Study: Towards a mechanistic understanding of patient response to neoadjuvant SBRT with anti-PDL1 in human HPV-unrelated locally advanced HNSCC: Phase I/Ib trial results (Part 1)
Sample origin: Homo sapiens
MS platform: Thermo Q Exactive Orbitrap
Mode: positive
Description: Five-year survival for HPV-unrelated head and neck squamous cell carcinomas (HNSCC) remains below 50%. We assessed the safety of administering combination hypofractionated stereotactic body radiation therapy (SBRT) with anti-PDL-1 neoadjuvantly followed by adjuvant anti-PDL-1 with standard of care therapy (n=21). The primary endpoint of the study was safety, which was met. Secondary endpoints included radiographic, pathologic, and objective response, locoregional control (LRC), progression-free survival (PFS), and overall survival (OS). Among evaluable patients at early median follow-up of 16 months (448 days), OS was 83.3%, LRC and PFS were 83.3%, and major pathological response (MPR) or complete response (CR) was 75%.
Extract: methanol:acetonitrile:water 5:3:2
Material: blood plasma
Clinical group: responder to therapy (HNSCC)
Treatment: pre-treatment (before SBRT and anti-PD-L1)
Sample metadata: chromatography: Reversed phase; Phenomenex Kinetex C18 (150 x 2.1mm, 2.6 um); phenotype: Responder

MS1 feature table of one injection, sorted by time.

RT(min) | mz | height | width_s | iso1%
3.30 | 638.336 | 6.5e4 | 3 | -
3.31 | 83.081 | 4.4e4 | 9 | -
3.31 | 124.040 | 5.7e4 | 50 | -
3.31 | 128.071 | 5.4e4 | 32 | -
3.31 | 224.011 | 3.1e4 | 6 | -
3.31 | 87.045 | 2.0e4 | 30 | -
3.31 | 170.081 | 1.7e4 | 3 | -
3.32 | 141.079 | 8.9e4 | 44 | -
3.32 | 77.043 | 3.9e4 | 5 | -
3.32 | 82.042 | 3.4e4 | 8 | -
3.32 | 164.093 | 2.5e4 | 12 | -
3.32 | 224.067 | 1.9e4 | 3 | -
3.32 | 100.113 | 1.8e4 | 10 | -
3.32 | 248.059 | 1.8e4 | 17 | -
3.33 | 128.082 | 8.0e4 | 34 | -
3.33 | 113.060 | 7.1e4 | 4 | -
3.33 | 170.092 | 5.4e4 | 34 | -
3.33 | 129.102 | 3.9e4 | 6 | -
3.33 | 141.053 | 3.7e4 | 32 | -
3.33 | 127.106 | 3.1e4 | 13 | -
3.33 | 70.041 | 2.3e4 | 7 | -
3.33 | 114.043 | 2.2e4 | 17 | -
3.33 | 115.076 | 2.2e4 | 7 | -
3.33 | 151.087 | 2.1e4 | 11 | -
3.33 | 127.074 | 2.1e4 | 3 | -
3.33 | 160.080 | 1.8e4 | 6 | -
3.33 | 166.134 | 1.8e4 | 3 | -
3.33 | 131.082 | 1.2e5 | 44 | -
3.33 | 88.076 | 1.1e5 | 19 | -
3.33 | 115.087 | 1.1e5 | 15 | -
3.33 | 86.097 | 8.0e4 | 2 | -
3.33 | 73.077 | 3.8e4 | 15 | -
3.33 | 128.107 | 3.2e4 | 31 | -
3.33 | 150.128 | 3.1e4 | 23 | -
3.33 | 142.134 | 2.7e4 | 17 | -
3.33 | 127.123 | 2.2e4 | 6 | -
3.33 | 137.107 | 2.2e4 | 3 | -
3.33 | 356.069 | 1.7e4 | 3 | -
3.33 | 99.044 | 1.7e4 | 3 | -
3.34 | 269.211 | 1.7e4 | 12 | -
3.34 | 748.583 | 5.4e4 | 5 | 39
3.34 | 804.549 | 4.2e4 | 3 | -
3.34 | 338.341 | 2.7e4 | 25 | -
3.34 | 346.009 | 2.6e4 | 4 | -
3.34 | 555.176 | 2.6e4 | 11 | -
3.35 | 96.069 | 2.6e5 | 15 | -
3.35 | 82.053 | 1.7e5 | 24 | -
3.35 | 156.077 | 1.7e5 | 37 | -
3.35 | 178.085 | 1.0e5 | 38 | -
3.35 | 73.040 | 1.0e5 | 21 | -
3.35 | 198.087 | 7.3e4 | 27 | -
3.35 | 182.092 | 5.7e4 | 29 | -
3.35 | 80.038 | 5.3e4 | 30 | -
3.35 | 126.079 | 4.3e4 | 12 | -
3.35 | 147.078 | 3.7e4 | 9 | -
3.35 | 152.045 | 3.7e4 | 28 | -
3.35 | 123.043 | 3.7e4 | 27 | -
3.35 | 169.072 | 3.4e4 | 12 | -
3.35 | 86.037 | 3.0e4 | 11 | -
3.35 | 116.046 | 2.9e4 | 31 | -
3.35 | 254.248 | 2.6e4 | 3 | -
3.35 | 164.069 | 2.6e4 | 4 | -
3.35 | 131.053 | 2.2e4 | 24 | -
3.35 | 110.080 | 2.1e4 | 3 | -
3.35 | 152.101 | 1.9e4 | 8 | -
3.35 | 297.242 | 1.9e4 | 11 | -
3.35 | 176.082 | 1.8e4 | 7 | -
3.35 | 130.098 | 1.7e4 | 11 | -
3.35 | 155.056 | 1.7e4 | 3 | -
3.35 | 132.066 | 1.6e4 | 6 | -
3.36 | 125.082 | 1.4e5 | 37 | -
3.36 | 268.104 | 8.0e4 | 55 | -
3.36 | 193.072 | 6.2e4 | 27 | -
3.36 | 171.076 | 4.7e4 | 34 | -
3.36 | 165.031 | 4.1e4 | 39 | -
3.36 | 537.149 | 3.7e4 | 18 | -
3.36 | 194.092 | 3.1e4 | 39 | -
3.36 | 595.156 | 2.7e4 | 27 | -
3.36 | 298.082 | 2.5e4 | 31 | -
3.36 | 102.068 | 2.0e4 | 5 | -
3.36 | 206.067 | 2.0e4 | 9 | -
3.36 | 774.599 | 6.2e4 | 5 | -
3.36 | 554.175 | 5.0e4 | 5 | -
3.36 | 696.648 | 3.3e4 | 4 | -
3.36 | 144.077 | 3.1e4 | 29 | -
3.36 | 82.638 | 3.1e4 | 4 | -
3.36 | 223.988 | 2.6e4 | 25 | -
3.37 | 735.571 | 2.7e4 | 8 | -
3.37 | 256.263 | 2.0e4 | 4 | -
3.37 | 85.053 | 2.0e4 | 4 | -
3.37 | 142.123 | 1.9e4 | 6 | -
3.37 | 199.180 | 1.9e4 | 9 | -
3.37 | 180.077 | 9.0e4 | 30 | -
3.37 | 224.062 | 6.3e4 | 37 | -
3.37 | 149.023 | 4.7e4 | 38 | -
3.37 | 73.049 | 3.2e4 | 21 | -
3.37 | 108.064 | 2.4e4 | 7 | -
3.37 | 259.130 | 1.8e4 | 4 | -
3.37 | 168.065 | 1.7e4 | 8 | -
3.38 | 83.081 | 5.3e4 | 9 | -
3.38 | 446.120 | 5.0e4 | 37 | -
3.38 | 629.194 | 3.5e4 | 8 | -
3.38 | 180.124 | 3.0e4 | 17 | -
3.38 | 181.145 | 2.7e4 | 16 | -
3.38 | 770.564 | 2.4e4 | 3 | -
3.38 | 213.142 | 2.3e4 | 4 | -
3.38 | 113.091 | 2.3e4 | 11 | -
3.38 | 84.069 | 2.2e4 | 6 | -
3.39 | 124.059 | 2.6e4 | 25 | -
3.39 | 201.096 | 2.6e4 | 2 | -
3.39 | 194.112 | 1.9e4 | 2 | -
3.39 | 144.065 | 5.5e4 | 37 | -
3.39 | 85.068 | 3.1e4 | 24 | -
3.39 | 169.108 | 2.8e4 | 32 | -
3.39 | 191.129 | 2.8e4 | 8 | -
3.39 | 296.294 | 2.6e4 | 2 | -
3.39 | 299.079 | 2.2e4 | 21 | -
3.40 | 92.035 | 9.6e4 | 4 | -
3.40 | 167.129 | 7.7e4 | 18 | -
3.40 | 158.092 | 5.2e4 | 17 | -
3.40 | 155.069 | 3.2e4 | 20 | -
3.40 | 139.123 | 3.0e4 | 11 | -
3.40 | 186.087 | 2.9e4 | 43 | -
3.40 | 208.156 | 1.6e4 | 6 | -
3.40 | 165.983 | 3.3e4 | 10 | -
3.41 | 178.991 | 2.7e4 | 6 | -
3.41 | 297.082 | 1.5e5 | 37 | -
3.41 | 168.077 | 1.1e5 | 35 | -
3.41 | 156.040 | 8.0e4 | 15 | -
3.41 | 139.070 | 8.0e4 | 37 | -
3.41 | 180.100 | 7.8e4 | 29 | -
3.41 | 139.098 | 6.5e4 | 28 | -
3.41 | 114.092 | 6.1e4 | 41 | -
3.41 | 98.080 | 5.9e4 | 32 | -
3.41 | 111.075 | 5.6e4 | 29 | -
3.41 | 119.082 | 4.3e4 | 8 | -
3.41 | 209.103 | 4.0e4 | 5 | -
3.41 | 185.941 | 3.9e4 | 19 | -
3.41 | 142.086 | 3.6e4 | 30 | -
3.41 | 164.118 | 3.5e4 | 8 | -
3.41 | 100.087 | 3.0e4 | 17 | -
3.41 | 152.071 | 2.9e4 | 26 | -
3.41 | 164.094 | 2.8e4 | 7 | -
3.41 | 85.048 | 2.6e4 | 15 | -
3.41 | 121.051 | 2.2e4 | 9 | -
3.41 | 356.070 | 2.1e4 | 3 | -
3.41 | 164.105 | 2.0e4 | 3 | -
3.41 | 123.069 | 1.7e4 | 7 | -
3.42 | 110.020 | 1.4e5 | 33 | -
3.42 | 416.364 | 9.2e4 | 2 | -
3.42 | 194.140 | 3.6e4 | 11 | -
3.42 | 142.050 | 2.1e4 | 4 | -
3.43 | 173.078 | 3.1e4 | 21 | -
3.43 | 206.140 | 3.1e4 | 4 | -
3.43 | 780.552 | 2.8e4 | 3 | -
3.43 | 254.248 | 2.4e4 | 16 | -
3.43 | 610.184 | 2.2e4 | 3 | -
3.43 | 370.355 | 2.2e4 | 3 | -
3.43 | 138.055 | 2.8e4 | 27 | -
3.44 | 143.930 | 8.4e4 | 38 | -
3.44 | 125.108 | 8.1e4 | 28 | -
3.44 | 145.061 | 5.5e4 | 24 | -
3.44 | 130.061 | 4.0e4 | 27 | -
3.44 | 103.087 | 3.4e4 | 17 | -
3.44 | 100.113 | 2.4e4 | 10 | -
3.44 | 134.045 | 2.1e4 | 8 | -
3.44 | 109.102 | 1.9e4 | 21 | -
3.44 | 88.096 | 1.5e4 | 4 | -
3.45 | 123.055 | 2.9e5 | 38 | -
3.45 | 99.075 | 5.7e4 | 31 | -
3.45 | 128.046 | 4.1e4 | 32 | -
3.45 | 179.056 | 3.7e4 | 27 | -
3.45 | 197.067 | 3.1e4 | 20 | -
3.45 | 147.079 | 2.9e4 | 5 | -
3.45 | 206.067 | 2.3e4 | 13 | -
3.45 | 115.039 | 2.0e4 | 5 | -
3.45 | 184.957 | 1.9e4 | 16 | -
3.45 | 178.080 | 1.9e4 | 6 | -
3.45 | 70.049 | 1.4e4 | 3 | -
3.45 | 176.082 | 1.8e4 | 3 | -
3.46 | 544.456 | 3.1e4 | 3 | -
3.46 | 96.081 | 2.2e4 | 6 | -
3.46 | 86.074 | 1.8e4 | 6 | -
3.46 | 137.107 | 1.8e4 | 3 | -
3.46 | 97.072 | 1.4e4 | 3 | -
3.47 | 104.107 | 2.5e5 | 2 | -
3.47 | 87.056 | 2.4e5 | 33 | -
3.47 | 172.071 | 6.9e4 | 19 | -
3.47 | 113.060 | 6.0e4 | 2 | -
3.47 | 126.030 | 4.3e4 | 22 | -
3.47 | 86.084 | 3.5e4 | 9 | -
3.47 | 106.050 | 3.3e4 | 32 | -
3.47 | 147.079 | 2.2e4 | 2 | -
3.47 | 166.134 | 2.2e4 | 8 | -
3.47 | 166.080 | 2.1e4 | 9 | -
3.48 | 102.055 | 1.3e5 | 39 | -
3.48 | 84.032 | 8.9e4 | 16 | -
3.48 | 117.030 | 6.0e4 | 15 | -
3.48 | 211.082 | 5.6e4 | 37 | -
3.48 | 109.102 | 1.5e4 | 3 | -
